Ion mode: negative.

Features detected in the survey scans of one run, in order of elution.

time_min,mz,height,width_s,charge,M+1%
6.36,637.152,6.1e0,7,-,-
6.36,410.024,5.1e0,4,-,-
6.37,206.970,1.2e1,4,-,-
6.37,133.011,7.1e0,5,-,-
6.38,129.863,3.0e0,4,-,-
6.38,136.903,8.1e0,4,-,-
6.38,145.924,7.1e0,5,-,-
6.38,141.864,6.1e0,9,-,-
6.39,372.046,9.1e0,4,-,-
6.39,180.895,4.9e0,7,-,-
6.40,605.346,2.0e1,4,-,-
6.40,520.319,1.3e1,5,-,-
6.41,162.983,1.2e1,5,-,-
6.41,117.925,1.0e1,11,-,-
6.41,172.866,6.1e0,4,-,-
6.42,127.873,2.1e1,4,-,-
6.42,503.310,9.1e0,3,-,-
6.43,160.846,2.3e1,8,-,-
6.43,543.304,6.1e0,5,-,-
6.43,135.904,5.1e0,6,-,-
6.45,145.929,1.1e1,6,-,-
6.46,617.269,1.1e1,4,-,-
6.46,215.875,6.1e0,5,-,-
6.46,229.016,6.1e0,7,-,-
6.46,763.322,4.1e0,4,-,-
6.47,174.878,8.9e0,6,-,-
6.48,125.873,3.4e1,13,-,-
6.48,102.945,2.1e1,8,-,-
6.48,103.919,1.1e1,8,-,-
6.48,172.836,1.0e1,4,-,-
6.48,170.830,9.1e0,3,-,-
6.49,478.109,4.6e1,8,-,-
6.49,127.870,2.7e1,8,-,-
6.51,162.894,6.1e0,4,-,-
6.52,494.115,1.0e1,5,-,-
6.52,851.329,5.3e0,4,-,-
6.53,478.117,4.6e1,10,-,-
6.53,561.300,1.1e1,6,-,-
6.53,207.839,9.9e0,5,-,-
6.53,112.989,6.7e0,6,-,-
6.54,603.335,1.6e1,5,-,-
6.55,137.008,4.6e1,30,-,-
6.55,144.919,8.1e0,4,-,-
6.55,199.855,5.1e0,2,-,-
6.55,135.901,5.1e0,3,-,-
6.55,789.253,9.1e0,5,-,-
6.55,141.869,9.1e0,8,-,-
6.55,146.874,3.0e0,4,-,-
6.56,115.920,2.2e1,6,-,-
6.56,190.930,5.2e0,5,-,-
6.57,779.306,1.0e1,6,-,-
6.57,179.837,6.8e0,5,-,-
6.57,118.933,6.6e0,4,-,-
6.58,607.156,2.8e1,4,-,-
6.58,493.097,1.1e1,3,-,-
6.58,678.123,7.1e0,5,-,-
6.58,125.932,5.1e0,7,-,-
6.59,112.985,6.1e0,4,-,-
6.59,130.878,3.0e0,8,-,-
6.60,117.930,1.7e1,8,-,-
6.60,134.991,7.1e0,4,-,-
6.60,162.888,3.0e0,4,-,-
6.61,160.838,1.9e1,6,-,-
6.61,101.941,7.1e0,6,-,-
6.62,134.895,1.1e1,4,-,-
6.62,170.829,1.0e1,7,-,-
6.62,585.309,5.1e0,3,-,-
6.63,164.834,8.1e0,6,-,-
6.64,603.331,2.6e1,11,-,-
6.65,605.354,1.4e1,5,-,-
6.65,162.983,1.0e1,7,-,-
6.65,125.909,4.2e0,4,-,-
6.66,195.815,1.5e1,8,-,-
6.66,170.833,1.0e1,5,-,-
6.66,161.854,8.7e0,6,-,-
6.66,753.387,3.0e0,3,-,-
6.67,102.949,2.3e1,26,-,-
6.67,677.141,1.1e1,5,-,-
6.67,114.933,5.5e0,4,-,-
6.68,506.105,4.2e1,7,-,-
6.68,529.268,4.1e0,4,-,-
6.69,115.918,1.9e1,5,-,-
6.69,164.839,1.3e1,3,-,-
6.69,178.976,1.3e1,4,-,-
6.69,508.104,7.1e0,3,-,-
6.69,505.116,6.1e0,5,-,-
6.69,128.872,3.0e0,3,-,-
6.70,687.322,8.1e0,3,-,-
6.71,125.873,3.7e1,9,-,-
6.71,623.208,7.1e0,5,-,-
6.71,123.898,6.7e0,4,-,-
6.72,534.060,2.2e1,10,-,-
6.73,178.981,9.7e0,3,-,-
6.74,160.845,1.9e1,9,-,-
6.75,162.839,1.9e1,7,-,-
6.76,122.894,1.5e1,3,-,-
6.76,117.934,1.1e1,3,-,-
6.76,112.986,8.1e0,5,-,-
6.76,126.873,4.1e0,4,-,-
6.77,183.012,1.5e1,10,-,-
6.77,429.798,3.0e0,4,-,-
6.77,490.122,1.7e1,4,-,-
6.77,136.895,8.7e0,4,-,-
6.78,492.100,2.8e1,7,-,-
6.78,103.920,1.3e1,5,-,-
6.78,161.853,8.1e0,5,-,-
6.80,162.985,1.0e1,8,-,-
6.80,135.904,6.9e0,6,-,-
6.81,101.940,1.0e1,7,-,-
6.81,751.404,8.1e0,6,-,-
6.81,587.316,6.4e0,5,-,-
6.82,524.034,4.1e0,2,-,-
6.82,118.993,5.1e0,5,-,-
6.84,127.870,3.1e1,20,-,-
6.84,603.320,2.5e1,4,-,-
6.84,141.863,1.1e1,4,-,-
6.84,103.926,1.0e1,4,-,-
6.84,164.836,9.9e0,5,-,-
6.85,168.834,8.1e0,9,-,-
6.86,195.814,1.8e1,7,-,-
6.87,173.872,9.1e0,6,-,-
6.88,543.320,8.1e0,4,-,-
6.88,229.025,4.4e0,5,-,-
6.88,445.145,1.6e1,5,-,-
6.88,100.934,1.5e1,11,-,-
6.88,165.902,4.1e0,9,-,-
6.90,183.018,1.6e1,12,-,-
6.90,157.865,7.1e0,6,-,-
6.93,102.949,2.7e1,11,-,-
6.94,125.873,3.8e1,9,-,-
6.94,492.108,1.8e1,4,-,-
6.94,607.169,1.0e1,5,-,-
6.97,172.828,9.1e0,3,-,-
6.97,101.936,4.4e0,6,-,-
6.99,603.342,9.1e0,9,-,-
6.99,145.924,7.1e0,9,-,-
6.99,707.285,7.1e0,6,-,-
6.99,123.900,6.2e0,3,-,-
6.99,125.927,5.7e0,5,-,-
6.99,161.845,5.1e0,3,-,-
6.99,115.920,2.5e1,28,-,-
6.99,103.917,1.6e1,3,-,-
6.99,183.011,1.4e1,6,-,-
7.00,162.985,1.3e1,6,-,-
7.01,135.902,1.0e1,8,-,-
7.02,157.861,9.8e0,2,-,-
7.02,178.971,9.1e0,5,-,-
7.02,186.843,4.1e0,5,-,-
7.04,179.839,1.1e1,5,-,-
7.05,218.863,1.1e1,6,-,-
7.05,153.874,8.1e0,6,-,-
7.05,177.850,6.1e0,7,-,-
7.06,160.843,2.4e1,9,-,-
7.06,162.979,1.4e1,9,-,-
7.06,164.840,1.2e1,7,-,-
7.06,112.985,7.1e0,8,-,-
7.06,163.886,5.1e0,4,-,-
7.07,162.845,2.6e1,5,-,-
7.07,159.864,9.1e0,4,-,-
7.08,172.833,1.1e1,9,-,-
7.08,215.869,8.1e0,10,-,-
7.08,164.846,6.1e0,5,-,-
7.08,118.932,5.1e0,5,-,-
7.09,103.922,1.2e1,4,-,-
7.10,134.897,8.1e0,3,-,-
7.10,134.870,8.4e0,5,-,-
7.11,114.935,7.4e0,6,-,-
7.12,137.007,4.9e1,63,-,-
7.12,141.865,1.3e1,3,-,-
7.12,378.776,3.0e0,4,-,-
7.13,197.809,1.9e1,10,-,-
7.14,127.868,2.7e1,4,-,-
7.15,179.844,4.9e0,2,-,-
7.15,103.917,1.4e1,6,-,-
7.15,183.021,1.1e1,4,-,-
7.15,168.839,8.9e0,2,-,-
7.16,174.876,1.3e1,3,-,-
7.16,143.861,5.1e0,4,-,-
7.17,134.892,1.3e1,7,-,-
7.18,102.945,1.8e1,3,-,-
7.18,206.978,1.3e1,8,-,-
7.19,162.985,1.0e1,4,-,-
7.19,129.867,6.1e0,4,-,-
7.20,100.931,1.3e1,4,-,-
7.21,127.872,3.1e1,6,-,-
7.21,160.846,2.0e1,5,-,-
7.21,103.919,1.5e1,16,-,-
7.21,179.840,6.1e0,4,-,-
7.21,183.014,1.3e1,4,-,-
7.22,164.838,1.2e1,8,-,-
7.24,197.807,2.3e1,7,-,-
7.24,141.869,1.4e1,2,-,-
7.24,135.903,9.1e0,3,-,-
7.25,145.927,1.5e1,4,-,-
7.25,136.887,7.6e0,4,-,-
7.25,150.912,6.7e0,4,-,-
7.26,173.871,1.2e1,5,-,-
7.26,677.132,7.1e0,6,-,-
7.26,143.866,1.0e1,6,-,-
7.26,372.038,5.1e0,6,-,-
7.27,112.986,7.1e0,8,-,-
7.28,170.827,1.1e1,6,-,-
7.28,118.994,6.7e0,8,-,-
7.29,157.862,1.1e1,8,-,-
7.30,162.981,7.0e0,3,-,-
7.31,127.868,2.5e1,15,-,-
7.31,187.852,7.1e0,4,-,-
7.32,168.836,1.3e1,7,-,-
7.32,122.893,1.0e1,4,-,-
7.32,217.855,7.4e0,4,-,-
7.33,134.983,1.1e1,9,-,-
7.34,146.935,1.7e1,3,-,-
7.34,100.928,1.4e1,8,-,-
7.35,125.873,4.5e1,24,-,-
7.35,199.803,1.3e1,6,-,-
7.35,164.841,1.0e1,5,-,-
7.36,115.921,2.3e1,7,-,-
7.37,162.837,2.5e1,17,-,-
7.37,150.907,5.1e0,4,-,-
7.37,117.925,1.6e1,5,-,-
7.37,159.863,8.1e0,8,-,-
7.38,207.834,1.2e1,6,-,-
7.40,146.939,1.6e1,7,-,-
7.40,162.981,1.5e1,3,-,-
7.40,458.129,1.2e1,6,-,-
7.40,123.897,8.4e0,5,-,-
7.41,218.862,9.1e0,6,-,-
7.42,174.869,1.1e1,7,-,-
7.42,135.893,6.1e0,7,-,-
7.42,160.840,2.7e1,4,-,-
7.42,183.012,1.7e1,5,-,-
7.42,134.895,1.6e1,2,-,-
7.43,136.882,1.1e1,3,-,-
7.43,677.106,6.1e0,4,-,-
7.44,125.929,1.0e1,9,-,-
7.45,162.837,1.7e1,3,-,-
7.46,157.866,9.1e0,9,-,-
7.46,145.931,8.1e0,4,-,-
7.46,180.851,4.1e0,4,-,-
7.47,114.935,1.1e1,3,-,-
7.47,118.920,4.1e0,3,-,-
7.48,102.947,2.6e1,20,-,-
7.48,190.933,4.1e0,4,-,-
7.49,127.873,2.5e1,5,-,-
7.49,162.839,2.5e1,2,-,-
7.49,117.930,1.7e1,3,-,-
7.50,125.871,3.0e1,6,-,-
7.50,458.141,1.4e1,5,-,-
7.50,199.801,1.2e1,6,-,-
7.50,179.842,7.1e0,6,-,-
7.51,177.846,6.1e0,5,-,-
7.51,128.876,5.1e0,5,-,-
7.52,122.897,8.7e0,5,-,-
7.53,183.014,1.5e1,4,-,-
7.53,118.014,5.1e0,5,-,-
7.53,118.993,8.1e0,4,-,-
7.56,195.810,1.9e1,5,-,-
7.58,134.985,1.0e1,9,-,-
7.59,114.935,8.1e0,7,-,-
7.60,160.844,2.9e1,7,-,-
7.60,146.938,1.3e1,4,-,-
7.60,123.899,1.0e1,6,-,-
7.62,170.832,1.3e1,17,-,-
7.62,112.981,7.1e0,3,-,-
7.62,165.898,5.1e0,8,-,-
7.63,127.869,3.3e1,30,-,-
7.63,151.874,8.1e0,5,-,-
7.64,127.874,2.9e1,5,-,-
7.65,162.837,2.9e1,7,-,-
7.65,159.867,1.6e1,7,-,-
7.65,173.869,1.3e1,2,-,-
7.66,197.809,2.4e1,4,-,-
7.66,164.837,1.3e1,7,-,-
7.66,114.929,8.1e0,3,-,-
7.67,206.972,1.4e1,3,-,-
7.67,163.861,1.0e1,6,-,-
7.67,199.804,1.0e1,4,-,-
7.68,141.867,1.6e1,5,-,-
7.68,186.890,5.1e0,4,-,-
7.69,162.980,1.3e1,3,-,-
7.69,179.838,7.1e0,4,-,-
7.70,134.892,1.6e1,7,-,-
7.70,118.991,8.1e0,7,-,-
7.70,100.934,1.8e1,9,-,-
7.71,178.976,9.1e0,5,-,-
7.72,145.932,9.1e0,4,-,-
7.73,123.906,7.1e0,5,-,-
7.73,118.930,6.1e0,4,-,-
7.74,102.950,2.5e1,28,-,-
7.74,162.984,9.1e0,4,-,-
7.74,151.880,8.1e0,5,-,-
7.75,125.927,1.3e1,6,-,-
7.75,206.975,1.2e1,6,-,-
7.75,122.900,6.7e0,3,-,-
7.75,379.768,5.1e0,3,-,-
7.75,183.013,1.6e1,6,-,-
7.77,141.867,1.2e1,7,-,-
7.79,199.858,9.7e0,9,-,-
7.79,163.848,8.3e0,5,-,-
7.80,136.892,1.0e1,5,-,-
7.80,119.002,7.4e0,3,-,-
7.81,160.843,2.8e1,6,-,-
7.81,205.844,9.1e0,4,-,-
7.81,476.084,4.9e0,3,-,-
7.81,425.091,4.1e0,2,-,-
7.81,178.981,7.1e0,4,-,-
7.83,128.879,4.1e0,6,-,-
7.83,533.148,3.4e0,6,-,-
7.84,134.887,1.4e1,5,-,-
7.85,100.931,1.5e1,4,-,-
7.85,159.867,1.2e1,4,-,-
7.85,555.282,4.1e0,5,-,-
7.86,162.837,2.4e1,11,-,-
7.86,207.829,9.1e0,4,-,-
7.87,153.875,1.0e1,5,-,-
7.88,217.866,4.6e0,5,-,-
7.88,112.990,4.1e0,3,-,-
7.89,195.809,2.2e1,5,-,-
7.89,199.809,1.6e1,5,-,-
7.89,134.893,1.4e1,4,-,-
7.89,178.862,8.1e0,5,-,-
7.89,175.869,6.1e0,10,-,-
7.89,552.055,3.0e0,3,-,-
7.90,197.804,2.0e1,8,-,-
7.90,146.938,1.3e1,12,-,-
7.91,162.981,1.1e1,8,-,-
7.91,168.837,9.1e0,3,-,-
7.91,163.845,9.1e0,2,-,-
7.92,101.947,5.4e0,4,-,-
7.92,125.875,4.2e1,5,-,-
7.92,172.831,1.0e1,11,-,-
7.92,135.901,5.8e0,7,-,-
7.93,183.019,1.2e1,5,-,-
7.93,178.976,1.1e1,5,-,-
7.94,145.925,1.6e1,5,-,-
7.95,173.868,1.0e1,5,-,-
7.96,125.873,4.4e1,30,-,-
7.96,205.841,1.2e1,5,-,-
7.96,123.872,3.0e0,5,-,-
7.97,562.097,4.3e1,13,-,-
7.97,218.867,9.8e0,6,-,-
7.97,125.927,7.8e0,9,-,-
7.98,100.932,1.7e1,10,-,-
7.98,534.104,1.7e1,13,-,-
7.98,564.090,1.1e1,6,-,-
7.98,164.834,1.0e1,4,-,-
7.98,475.102,5.1e0,3,-,-
8.00,552.060,1.0e1,4,-,-
8.01,563.101,3.9e1,15,-,-
8.01,163.891,4.1e0,4,-,-
8.03,206.968,1.2e1,10,-,-
8.03,172.827,9.1e0,6,-,-
8.03,492.092,8.8e0,9,-,-
8.04,125.875,3.7e1,5,-,-
8.04,199.808,1.3e1,5,-,-
8.06,115.920,3.4e1,23,-,-
8.07,161.857,1.6e1,7,-,-
8.07,172.864,1.4e1,3,-,-
8.07,122.895,9.6e0,5,-,-
8.07,215.874,6.1e0,4,-,-
8.08,117.928,2.6e1,11,-,-
8.08,160.841,2.6e1,11,-,-
8.08,153.872,1.3e1,4,-,-
8.08,172.823,7.1e0,3,-,-
8.08,102.947,2.4e1,18,-,-
8.10,195.809,1.9e1,10,-,-
8.10,205.851,8.1e0,6,-,-
8.12,183.014,1.5e1,4,-,-
8.13,162.843,2.8e1,4,-,-
8.13,527.271,3.8e0,4,-,-
8.14,135.898,8.1e0,3,-,-
8.14,151.880,7.1e0,6,-,-
8.14,112.986,7.1e0,4,-,-
8.14,177.847,6.1e0,4,-,-
8.15,141.867,1.4e1,7,-,-
8.15,145.930,1.3e1,5,-,-
8.15,174.881,1.3e1,7,-,-
8.15,178.980,1.1e1,5,-,-
8.15,155.871,6.1e0,4,-,-
8.16,160.844,3.0e1,12,-,-
8.16,206.971,1.9e1,8,-,-
8.17,134.895,2.0e1,10,-,-
8.19,168.837,1.1e1,3,-,-
8.19,146.932,1.5e1,6,-,-
8.19,157.863,1.0e1,5,-,-
8.21,217.860,5.6e0,4,-,-
8.21,135.894,3.0e0,6,-,-
8.22,114.931,6.1e0,4,-,-
8.23,100.934,2.0e1,8,-,-
8.23,118.911,5.1e0,6,-,-
8.24,125.933,7.4e0,5,-,-
8.25,103.920,1.3e1,12,-,-
8.25,136.889,9.6e0,5,-,-
8.25,207.836,9.1e0,4,-,-
8.26,151.877,6.1e0,5,-,-
8.27,159.866,1.0e1,6,-,-
8.28,187.842,6.1e0,6,-,-
8.29,117.929,2.1e1,11,-,-
8.31,114.927,1.1e1,2,-,-
8.32,170.833,1.8e1,8,-,-
